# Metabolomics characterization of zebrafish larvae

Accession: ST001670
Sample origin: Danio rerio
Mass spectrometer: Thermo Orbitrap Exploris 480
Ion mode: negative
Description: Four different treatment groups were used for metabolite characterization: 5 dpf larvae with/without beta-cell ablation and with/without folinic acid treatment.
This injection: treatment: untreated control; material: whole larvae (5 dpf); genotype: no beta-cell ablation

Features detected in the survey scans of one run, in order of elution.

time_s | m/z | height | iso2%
407 | 164.059 | 5.7e4 | -
407 | 295.087 | 5.6e4 | -
408 | 283.164 | 1.9e5 | -
408 | 280.086 | 9.3e4 | -
408 | 271.051 | 8.5e4 | -
409 | 152.986 | 4.7e5 | -
409 | 346.066 | 2.6e5 | -
409 | 121.030 | 2.3e5 | -
409 | 212.090 | 2.2e5 | -
409 | 158.082 | 2.0e5 | -
409 | 203.067 | 7.5e4 | -
409 | 244.939 | 6.0e4 | -
409 | 313.043 | 5.6e5 | -
409 | 254.090 | 1.9e5 | -
409 | 318.060 | 1.6e5 | -
409 | 194.013 | 1.3e5 | -
409 | 195.075 | 1.2e5 | -
409 | 320.098 | 1.1e5 | -
409 | 187.073 | 1.0e5 | -
409 | 262.998 | 7.3e4 | -
409 | 368.882 | 7.1e4 | -
409 | 281.045 | 5.9e4 | -
409 | 214.049 | 5.6e4 | -
410 | 88.004 | 4.7e5 | -
410 | 104.043 | 2.5e5 | -
410 | 282.941 | 2.4e5 | -
410 | 266.946 | 2.3e5 | -
410 | 268.105 | 7.2e4 | -
410 | 196.090 | 6.5e4 | -
410 | 423.686 | 5.5e4 | -
410 | 288.076 | 5.4e4 | -
411 | 364.092 | 9.7e4 | -
411 | 528.755 | 9.1e4 | -
411 | 369.032 | 7.9e4 | -
411 | 353.056 | 7.4e4 | -
411 | 230.017 | 5.4e4 | -
411 | 357.031 | 6.4e5 | -
411 | 426.109 | 2.6e5 | -
411 | 121.030 | 2.3e5 | -
411 | 124.015 | 1.0e5 | -
411 | 122.000 | 8.7e4 | -
411 | 376.122 | 6.5e4 | -
412 | 381.124 | 1.4e5 | -
412 | 249.024 | 9.6e4 | -
412 | 333.034 | 7.4e4 | -
412 | 146.035 | 5.9e4 | -
413 | 168.018 | 5.0e5 | -
413 | 235.009 | 8.5e4 | -
413 | 547.042 | 6.4e4 | -
413 | 131.046 | 6.2e4 | -
413 | 273.109 | 5.7e4 | -
413 | 424.122 | 1.2e5 | -
413 | 334.042 | 1.2e5 | -
413 | 455.129 | 1.1e5 | -
413 | 373.006 | 9.1e4 | -
413 | 286.098 | 8.9e4 | -
413 | 450.113 | 8.7e4 | -
413 | 119.026 | 7.6e4 | -
413 | 425.059 | 6.0e4 | -
413 | 243.062 | 5.7e4 | -
414 | 76.040 | 4.5e5 | -
414 | 127.001 | 2.7e5 | -
414 | 105.019 | 1.6e5 | -
414 | 179.029 | 1.1e5 | -
415 | 174.017 | 1.5e5 | -
415 | 359.048 | 1.2e5 | -
415 | 313.060 | 1.1e5 | -
415 | 295.049 | 1.1e5 | -
415 | 176.028 | 7.9e4 | -
415 | 130.081 | 7.7e4 | -
415 | 184.010 | 2.3e5 | -
415 | 289.061 | 1.6e5 | -
415 | 187.109 | 1.6e5 | -
415 | 220.958 | 1.5e5 | -
415 | 521.747 | 1.3e5 | -
415 | 123.037 | 1.3e5 | -
415 | 473.262 | 1.2e5 | -
415 | 311.043 | 1.1e5 | -
415 | 283.130 | 8.5e4 | -
415 | 303.058 | 7.8e4 | -
416 | 210.089 | 3.4e5 | -
416 | 369.069 | 1.8e5 | -
416 | 119.026 | 1.5e5 | -
416 | 201.026 | 1.2e5 | -
416 | 340.095 | 9.7e4 | -
416 | 222.077 | 6.6e4 | -
416 | 304.034 | 5.9e4 | -
417 | 333.117 | 3.3e5 | -
417 | 496.228 | 1.6e5 | -
417 | 103.022 | 1.6e5 | -
417 | 121.039 | 1.1e5 | -
417 | 388.099 | 7.6e4 | -
417 | 118.023 | 6.3e4 | -
417 | 259.068 | 5.9e4 | -
417 | 295.998 | 5.1e5 | -
417 | 429.236 | 3.3e5 | -
417 | 386.083 | 2.8e5 | -
417 | 420.102 | 2.3e5 | -
417 | 175.063 | 1.1e5 | -
417 | 253.111 | 1.0e5 | -
